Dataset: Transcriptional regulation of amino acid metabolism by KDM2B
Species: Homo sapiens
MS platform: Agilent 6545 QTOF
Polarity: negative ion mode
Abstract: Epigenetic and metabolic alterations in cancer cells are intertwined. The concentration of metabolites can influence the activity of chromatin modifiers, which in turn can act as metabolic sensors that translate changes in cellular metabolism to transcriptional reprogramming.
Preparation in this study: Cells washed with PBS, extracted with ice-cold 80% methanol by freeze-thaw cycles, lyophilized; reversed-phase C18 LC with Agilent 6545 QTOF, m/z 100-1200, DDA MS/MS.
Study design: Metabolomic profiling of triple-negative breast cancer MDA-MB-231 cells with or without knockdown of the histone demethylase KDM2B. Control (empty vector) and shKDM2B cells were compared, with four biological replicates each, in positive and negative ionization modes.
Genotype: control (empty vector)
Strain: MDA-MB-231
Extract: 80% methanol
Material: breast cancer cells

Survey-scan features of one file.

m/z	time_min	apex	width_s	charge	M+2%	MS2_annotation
336.887	1.24	3.5e6	4	-	-
363.981	1.24	2.5e6	4	-	-
385.963	1.24	2.3e6	4	-	-
394.846	1.24	2.1e6	5	-	-
252.905	1.24	1.6e6	4	-	-
277.033	1.24	1.5e6	4	-	-
434.865	1.24	1.4e6	3	-	-
456.845	1.24	1.0e6	3	-	-
198.917	1.24	9.6e5	5	-	-
310.864	1.24	7.9e5	5	-	-
505.923	1.24	7.5e5	4	-	-
483.940	1.24	6.8e5	4	-	-
554.824	1.24	6.2e5	3	-	-
254.902	1.24	6.0e5	5	-	-
514.805	1.24	5.3e5	4	-	-
576.804	1.24	4.9e5	3	-	-
532.840	1.24	4.6e5	3	-	-
396.992	1.24	4.5e5	3	-	-
232.902	1.24	4.3e5	5	-	-
290.861	1.24	4.0e5	5	-	-
142.974	1.25	1.5e6	7	-	-
292.923	1.25	1.4e6	3	-	-
412.882	1.25	1.3e6	3	-	-
196.842	1.25	4.7e5	5	-	-
726.033	1.26	8.0e5	10	-	-
195.991	1.26	6.3e5	4	-	-
82.953	1.27	3.5e6	8	-	-
84.950	1.29	1.6e6	8	-	-
168.990	1.29	1.3e6	10	-	-
184.984	1.29	1.2e6	7	1	-
130.061	1.29	5.0e5	4	-	-
88.039	1.29	4.1e5	5	-	-
256.059	1.30	6.1e6	7	1	34
197.807	1.30	4.3e6	6	-	-
195.810	1.30	3.5e6	5	-	-
199.804	1.30	2.0e6	6	-	-
308.099	1.30	1.9e6	8	-	-	C11H18NO9-
166.974	1.30	1.1e6	9	-	-
304.043	1.30	6.6e5	5	1	34
190.071	1.30	4.6e5	8	-	-
164.835	1.30	4.2e5	8	-	-
160.841	1.31	1.3e6	8	1	91
402.010	1.31	9.0e5	8	-	-
201.801	1.31	4.5e5	6	-	-
161.044	1.31	4.0e5	21	-	-
160.060	1.32	8.3e5	6	-	-
207.007	1.32	8.3e5	4	-	-
213.010	1.32	4.6e5	3	-	-
338.988	1.33	1.8e6	8	1	3	C6H13O12P2-
748.017	1.34	5.9e5	10	-	-
360.971	1.34	4.3e5	7	1	-
606.075	1.36	1.8e7	9	1	5
628.057	1.36	4.7e6	6	1	5
686.016	1.36	1.5e6	6	1	31
743.973	1.36	4.5e5	6	-	-
347.075	1.37	6.4e5	5	1	30
218.066	1.37	5.5e5	7	-	-
563.921	1.39	5.4e5	3	-	-
105.018	1.40	4.7e6	3	1	-
483.981	1.40	3.6e6	4	1	28
402.994	1.40	3.0e6	21	1	-
527.971	1.40	2.5e6	11	1	-
448.004	1.40	2.2e6	4	1	3
523.998	1.40	1.5e6	4	1	4
545.982	1.40	1.0e6	4	1	-
299.037	1.40	8.1e5	3	-	-
625.946	1.40	5.7e5	6	1	-
236.023	1.40	5.2e5	3	-	-
538.031	1.40	5.0e5	3	-	-
515.990	1.40	4.3e5	3	1	-
189.020	1.40	4.2e5	3	-	-
426.022	1.41	9.1e7	4	1	2
505.988	1.41	1.9e7	6	1	3
558.064	1.41	5.2e6	3	1	-	C15H22N5O14P2-
853.052	1.41	2.8e6	3	1	7
322.044	1.41	2.4e6	3	-	-
494.009	1.41	2.2e6	4	1	-
875.033	1.41	1.7e6	3	1	-
565.047	1.41	1.6e6	16	1	-	Uridine diphosphate glucose, C15H24N2O17P2 [M-H]-
199.000	1.41	1.2e6	3	-	-
166.017	1.41	1.1e6	3	-	-
897.013	1.41	1.0e6	3	1	-
869.049	1.41	5.9e5	3	1	-
933.017	1.41	5.6e5	3	1	-
579.028	1.41	5.4e5	5	-	-
954.999	1.41	4.3e5	3	1	-
749.075	1.41	4.0e5	3	-	-
175.035	1.43	9.2e5	4	-	-
891.031	1.43	4.5e5	3	-	-
133.013	1.44	1.4e8	4	1	1
442.018	1.44	1.2e7	5	1	3	Guanosine diphosphate, C10H15N5O11P2 [M-H]-
115.002	1.44	7.1e6	4	1	-
275.022	1.44	2.8e6	3	1	-
582.027	1.44	2.0e6	3	1	-
196.027	1.44	1.6e6	3	-	-
89.023	1.44	9.9e5	4	-	-
604.006	1.44	8.4e5	2	-	-
742.067	1.44	7.4e5	4	1	9
267.036	1.44	7.0e5	3	1	-
274.025	1.44	6.5e5	3	-	-
230.990	1.44	4.5e5	3	-	-
323.029	1.45	1.1e7	4	1	2
289.017	1.45	3.9e6	3	1	-	C8H10NaO10-
457.049	1.45	1.7e6	3	1	-
192.969	1.45	1.1e6	5	1	-
479.033	1.45	6.9e5	3	1	-
499.975	1.45	6.0e5	6	1	29
598.022	1.45	5.7e5	3	1	-
201.001	1.45	5.6e5	5	-	-
217.015	1.45	5.2e5	4	-	-
485.101	1.45	4.7e5	6	1	-
463.999	1.45	4.7e5	6	1	-
421.006	1.45	4.4e5	4	1	-
346.976	1.45	4.0e5	3	-	-
190.972	1.46	3.1e6	4	-	-
212.954	1.46	9.7e5	3	-	-
252.973	1.46	8.2e5	5	-	-
380.988	1.46	7.9e5	5	1	40
248.931	1.46	4.9e5	4	-	-
146.045	1.48	9.0e6	4	1	1
176.935	1.48	4.5e6	24	-	-
204.003	1.48	9.8e5	4	-	-
112.039	1.48	4.7e5	6	-	-
190.017	1.48	4.3e5	7	-	-
152.882	1.49	4.5e5	6	-	-
92.926	1.51	4.0e6	8	-	-
94.923	1.51	2.9e6	8	-	-
150.885	1.51	4.4e5	6	-	-
102.955	1.52	1.6e6	11	-	-
506.155	1.52	7.7e5	4	1	-
231.098	1.52	4.1e5	4	-	-
202.972	1.53	1.5e6	4	-	-
224.954	1.53	9.7e5	4	-	-
116.070	1.53	5.0e5	3	-	-
204.969	1.53	4.8e5	4	-	-
264.973	1.53	4.3e5	4	-	-
145.013	1.54	1.6e7	4	-	-
101.023	1.54	4.1e6	4	1	-
166.995	1.54	7.7e5	4	-	-
492.077	1.55	8.6e5	4	1	-	C15H19N5O12P-
514.058	1.55	5.7e5	4	1	-
346.056	1.57	2.8e7	4	1	2
404.015	1.57	3.7e6	4	1	31
414.043	1.57	1.5e6	4	1	-
693.119	1.57	1.4e6	4	1	5	C20H27N10O14P2-
444.033	1.57	1.2e6	4	1	3
588.074	1.57	9.6e5	5	1	6	GDP-L-fucose, C16H25N5O15P2 [M-H]-
715.100	1.57	6.8e5	4	1	-	C20H26N10NaO14P2-
461.973	1.57	6.2e5	4	-	-
382.032	1.57	4.4e5	4	1	-
466.015	1.57	4.3e5	4	1	-
112.984	1.59	4.1e7	6	1	-
187.071	1.59	1.2e6	4	1	-	Aceglutamide, C7H12N2O4 [M-H]-
226.978	1.59	7.9e5	4	-	-
410.027	1.59	4.8e5	4	1	-
362.050	1.60	4.0e6	3	1	-
134.046	1.60	6.2e5	8	-	-
364.035	1.61	1.3e6	3	-	-
386.017	1.61	8.1e5	3	-	-
396.045	1.61	4.4e5	3	-	-
675.122	1.61	4.1e5	3	-	-
366.031	1.61	4.0e5	3	-	-
328.058	1.62	5.6e6	3	1	5
404.054	1.62	2.2e6	7	1	-
653.140	1.62	1.2e6	3	1	-
669.135	1.62	8.3e5	3	1	-
657.125	1.62	5.2e5	3	-	-
635.140	1.63	5.0e6	8	1	10
484.019	1.63	9.4e5	8	1	-
942.228	1.63	6.9e5	6	1	33
342.052	1.63	6.5e5	7	1	40
261.073	1.63	5.5e5	5	1	-
390.038	1.63	4.1e5	6	-	-
306.076	1.65	1.9e8	6	1	4
613.159	1.65	3.8e7	5	1	10
338.066	1.65	1.5e7	6	1	5
920.242	1.65	3.4e6	4	1	22
645.149	1.65	1.7e6	4	1	8
272.089	1.65	1.3e6	6	1	-	C10H14N3O6-
354.061	1.65	1.3e6	6	1	-
304.061	1.65	1.2e6	6	-	-
322.071	1.65	1.1e6	6	-	-
231.062	1.65	9.9e5	5	1	-
920.746	1.65	5.5e5	3	1	-
1073.786	1.65	5.1e5	3	2	-
643.171	1.65	5.0e5	5	1	-
336.051	1.65	4.3e5	9	-	-
174.040	1.67	2.1e7	5	1	1
969.184	1.67	3.7e6	5	1	14
481.123	1.67	8.0e5	5	1	-
130.049	1.67	5.6e5	5	-	-
288.065	1.67	5.1e5	8	-	-	C10H14N3O5S-
662.103	1.68	6.6e6	6	1	5
540.053	1.68	8.7e5	6	1	-
135.028	1.68	7.1e5	7	-	-
119.033	1.68	5.9e5	6	-	-
89.023	1.69	2.9e8	6	1	-
187.041	1.69	1.4e7	6	1	-
186.044	1.69	3.3e6	6	-	-
179.055	1.69	7.4e5	5	-	-
